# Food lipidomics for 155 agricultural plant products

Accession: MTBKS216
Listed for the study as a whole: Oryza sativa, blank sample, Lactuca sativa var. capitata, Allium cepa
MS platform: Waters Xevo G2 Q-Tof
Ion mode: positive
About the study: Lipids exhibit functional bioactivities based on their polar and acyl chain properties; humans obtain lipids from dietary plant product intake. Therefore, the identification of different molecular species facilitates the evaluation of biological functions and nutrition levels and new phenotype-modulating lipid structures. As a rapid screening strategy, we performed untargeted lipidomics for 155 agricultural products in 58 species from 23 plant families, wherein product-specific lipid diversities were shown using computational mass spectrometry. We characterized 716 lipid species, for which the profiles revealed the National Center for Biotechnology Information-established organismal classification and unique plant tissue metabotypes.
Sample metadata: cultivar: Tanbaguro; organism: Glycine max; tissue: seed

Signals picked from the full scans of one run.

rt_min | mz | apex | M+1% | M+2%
2.37 | 209.118 | 1.0e3 | - | -
2.37 | 246.171 | 7.9e2 | - | -
2.37 | 183.132 | 7.4e2 | - | -
2.37 | 676.445 | 6.9e2 | - | -
2.37 | 389.268 | 6.5e2 | - | -
2.37 | 304.181 | 6.3e2 | - | -
2.37 | 190.958 | 1.5e3 | - | -
2.37 | 225.109 | 9.6e2 | - | -
2.37 | 179.106 | 7.9e2 | - | -
2.37 | 129.104 | 7.1e2 | - | -
2.38 | 170.130 | 1.4e3 | - | -
2.38 | 190.961 | 1.3e3 | - | -
2.38 | 269.249 | 9.5e2 | - | -
2.38 | 269.137 | 8.6e2 | - | -
2.38 | 288.185 | 7.7e2 | - | -
2.38 | 215.128 | 1.1e3 | - | -
2.38 | 255.197 | 9.4e2 | - | -
2.38 | 121.104 | 5.8e2 | - | -
2.39 | 255.121 | 5.6e2 | - | -
2.40 | 134.120 | 6.0e2 | - | -
2.40 | 227.203 | 5.7e2 | - | -
2.42 | 211.132 | 1.6e3 | - | -
2.42 | 714.475 | 1.3e3 | - | -
2.42 | 139.048 | 9.2e2 | - | -
2.42 | 271.187 | 8.8e2 | - | -
2.42 | 213.147 | 8.2e2 | - | -
2.42 | 274.168 | 7.9e2 | - | -
2.42 | 546.350 | 7.7e2 | 52 | -
2.43 | 467.326 | 2.0e3 | - | -
2.43 | 256.261 | 1.6e3 | - | -
2.43 | 229.102 | 6.6e2 | - | -
2.43 | 526.427 | 5.4e2 | - | -
2.44 | 201.106 | 1.5e3 | - | -
2.44 | 244.160 | 9.5e2 | - | -
2.44 | 262.166 | 8.2e2 | - | -
2.44 | 239.129 | 7.5e2 | - | -
2.44 | 271.275 | 6.3e2 | - | -
2.44 | 181.085 | 6.0e2 | - | -
2.45 | 229.144 | 1.4e3 | - | -
2.45 | 237.148 | 8.7e2 | - | -
2.45 | 385.127 | 7.9e2 | - | -
2.45 | 213.150 | 7.2e2 | - | -
2.45 | 215.164 | 6.0e2 | - | -
2.45 | 243.161 | 5.9e2 | - | -
2.46 | 255.159 | 1.3e3 | - | -
2.46 | 218.140 | 9.2e2 | - | -
2.46 | 223.136 | 8.2e2 | - | -
2.46 | 201.118 | 8.1e2 | - | -
2.46 | 257.143 | 6.6e2 | - | -
2.46 | 304.166 | 5.6e2 | - | -
2.46 | 251.186 | 1.2e3 | - | -
2.46 | 225.112 | 1.2e3 | - | -
2.46 | 387.128 | 1.0e3 | - | -
2.46 | 197.151 | 9.4e2 | - | -
2.46 | 185.079 | 8.6e2 | - | -
2.46 | 179.102 | 8.2e2 | - | -
2.46 | 237.183 | 6.8e2 | - | -
2.46 | 129.100 | 6.2e2 | - | -
2.46 | 239.198 | 6.0e2 | - | -
2.46 | 205.086 | 1.2e3 | - | -
2.46 | 113.059 | 7.0e2 | - | -
2.46 | 241.149 | 6.4e2 | - | -
2.46 | 241.177 | 6.1e2 | - | -
2.46 | 251.127 | 5.7e2 | - | -
2.47 | 260.150 | 1.1e3 | - | -
2.47 | 269.247 | 9.6e2 | - | -
2.47 | 262.163 | 9.3e2 | - | -
2.47 | 153.093 | 8.1e2 | - | -
2.47 | 229.107 | 7.8e2 | - | -
2.47 | 227.201 | 7.6e2 | - | -
2.47 | 271.153 | 6.7e2 | - | -
2.47 | 155.106 | 1.8e3 | - | -
2.47 | 253.145 | 1.4e3 | - | -
2.47 | 167.108 | 1.1e3 | - | -
2.47 | 550.391 | 9.3e2 | - | -
2.47 | 173.083 | 7.2e2 | - | -
2.47 | 127.076 | 6.4e2 | - | -
2.47 | 280.165 | 6.0e2 | - | -
2.48 | 211.134 | 1.7e3 | - | -
2.48 | 326.305 | 1.6e3 | 17 | -
2.48 | 239.164 | 6.5e2 | - | -
2.48 | 391.279 | 1.2e3 | - | -
2.48 | 225.148 | 9.9e2 | - | -
2.48 | 189.116 | 8.0e2 | - | -
2.48 | 169.123 | 6.4e2 | - | -
2.48 | 185.085 | 6.3e2 | - | -
2.48 | 213.148 | 6.3e2 | - | -
2.48 | 318.191 | 6.0e2 | - | -
2.48 | 504.305 | 5.5e2 | - | -
2.49 | 199.097 | 6.8e2 | - | -
2.49 | 195.102 | 8.5e2 | - | -
2.49 | 139.052 | 8.3e2 | - | -
2.49 | 239.130 | 7.9e2 | - | -
2.49 | 295.150 | 7.4e2 | - | -
2.49 | 193.145 | 6.3e2 | - | -
2.50 | 197.119 | 9.1e2 | - | -
2.50 | 209.118 | 9.1e2 | - | -
2.50 | 129.101 | 7.5e2 | - | -
2.50 | 256.261 | 9.7e2 | - | -
2.50 | 403.229 | 6.2e2 | - | -
2.50 | 139.075 | 8.8e2 | - | -
2.50 | 139.049 | 8.6e2 | - | -
2.50 | 187.099 | 7.6e2 | - | -
2.51 | 353.341 | 1.2e3 | - | -
2.51 | 311.296 | 1.2e3 | - | -
2.51 | 283.265 | 7.5e2 | - | -
2.51 | 309.232 | 5.7e2 | - | -
2.51 | 380.315 | 1.2e3 | - | -
2.51 | 288.180 | 1.0e3 | - | -
2.51 | 151.096 | 9.7e2 | - | -
2.51 | 246.170 | 9.3e2 | - | -
2.51 | 195.141 | 5.8e2 | - | -
2.52 | 392.288 | 1.2e3 | - | -
2.52 | 211.094 | 7.5e2 | - | -
2.52 | 241.143 | 7.1e2 | - | -
2.52 | 271.154 | 6.8e2 | - | -
2.52 | 183.138 | 5.5e2 | - | -
2.53 | 201.109 | 1.2e3 | - | -
2.53 | 225.115 | 1.1e3 | - | -
2.53 | 129.099 | 9.8e2 | - | -
2.53 | 244.155 | 7.7e2 | - | -
2.53 | 141.090 | 7.6e2 | - | -
2.53 | 239.126 | 6.9e2 | - | -
2.53 | 204.121 | 6.5e2 | - | -
2.54 | 267.118 | 7.9e2 | - | -
2.54 | 253.139 | 1.3e3 | - | -
2.54 | 223.133 | 7.8e2 | - | -
2.54 | 235.134 | 5.5e2 | - | -
2.55 | 369.239 | 6.2e2 | - | -
2.55 | 213.113 | 1.3e3 | - | -
2.55 | 205.087 | 1.2e3 | - | -
2.55 | 217.108 | 5.5e2 | - | -
2.56 | 171.150 | 1.4e3 | - | -
2.56 | 213.151 | 6.6e2 | - | -
2.56 | 354.276 | 9.7e2 | - | -
2.56 | 255.126 | 8.8e2 | - | -
2.56 | 129.103 | 7.8e2 | - | -
2.56 | 269.175 | 7.5e2 | - | -
2.56 | 211.096 | 7.0e2 | - | -
2.56 | 185.116 | 5.9e2 | - | -
2.56 | 282.280 | 1.5e3 | - | -
2.56 | 260.148 | 1.1e3 | - | -
2.56 | 155.111 | 9.4e2 | - | -
2.56 | 524.386 | 8.1e2 | - | -
2.56 | 239.124 | 7.0e2 | - | -
2.57 | 354.338 | 1.4e3 | - | -
2.57 | 353.337 | 9.0e2 | - | -
2.57 | 812.540 | 8.1e2 | - | -
2.57 | 167.101 | 6.9e2 | - | -
2.57 | 255.237 | 6.5e2 | - | -
2.57 | 195.130 | 6.4e2 | - | -
2.57 | 336.322 | 6.4e2 | - | -
2.57 | 209.116 | 1.3e3 | - | -
2.57 | 313.273 | 9.1e2 | - | -
2.57 | 169.123 | 6.4e2 | - | -
2.57 | 225.150 | 5.9e2 | - | -
2.57 | 311.290 | 5.7e2 | - | -
2.58 | 674.463 | 1.0e3 | - | -
2.58 | 262.166 | 8.5e2 | - | -
2.58 | 311.297 | 8.0e2 | - | -
2.58 | 197.123 | 6.4e2 | - | -
2.58 | 245.139 | 6.3e2 | - | -
2.58 | 227.199 | 6.1e2 | - | -
2.58 | 237.146 | 5.8e2 | - | -
2.58 | 170.129 | 1.7e3 | - | -
2.58 | 190.958 | 1.2e3 | - | -
2.58 | 239.129 | 1.0e3 | - | -
2.58 | 271.279 | 9.5e2 | - | -
2.58 | 137.098 | 8.2e2 | - | -
2.59 | 144.985 | 1.1e3 | - | -
2.60 | 144.982 | 1.1e3 | - | -
2.60 | 428.314 | 1.1e3 | - | -
2.60 | 354.345 | 7.6e2 | - | -
2.60 | 137.095 | 5.9e2 | - | -
2.60 | 267.154 | 1.1e3 | - | -
2.60 | 197.155 | 7.9e2 | - | -
2.60 | 223.134 | 7.4e2 | - | -
2.60 | 163.139 | 6.4e2 | - | -
2.60 | 297.274 | 5.4e2 | - | -
2.60 | 167.110 | 8.3e2 | - | -
2.60 | 195.125 | 7.6e2 | - | -
2.60 | 193.122 | 6.1e2 | - | -
2.61 | 171.102 | 1.3e3 | - | -
2.61 | 129.102 | 1.0e3 | - | -
2.61 | 594.423 | 9.1e2 | - | -
2.61 | 269.251 | 8.2e2 | - | -
2.61 | 422.287 | 6.3e2 | - | -
2.61 | 690.503 | 5.9e2 | - | -
2.61 | 195.136 | 8.5e2 | - | -
2.61 | 225.113 | 6.9e2 | - | -
2.61 | 594.412 | 6.5e2 | - | -
2.61 | 303.291 | 6.2e2 | - | -
2.61 | 318.193 | 5.5e2 | - | -
2.62 | 443.324 | 5.4e2 | - | -
2.62 | 228.197 | 2.0e3 | - | -
2.62 | 211.100 | 5.7e2 | - | -
2.63 | 282.278 | 1.1e3 | - | -
2.63 | 211.094 | 7.2e2 | - | -
2.63 | 690.468 | 5.7e2 | - | -
2.63 | 255.194 | 5.5e2 | - | -
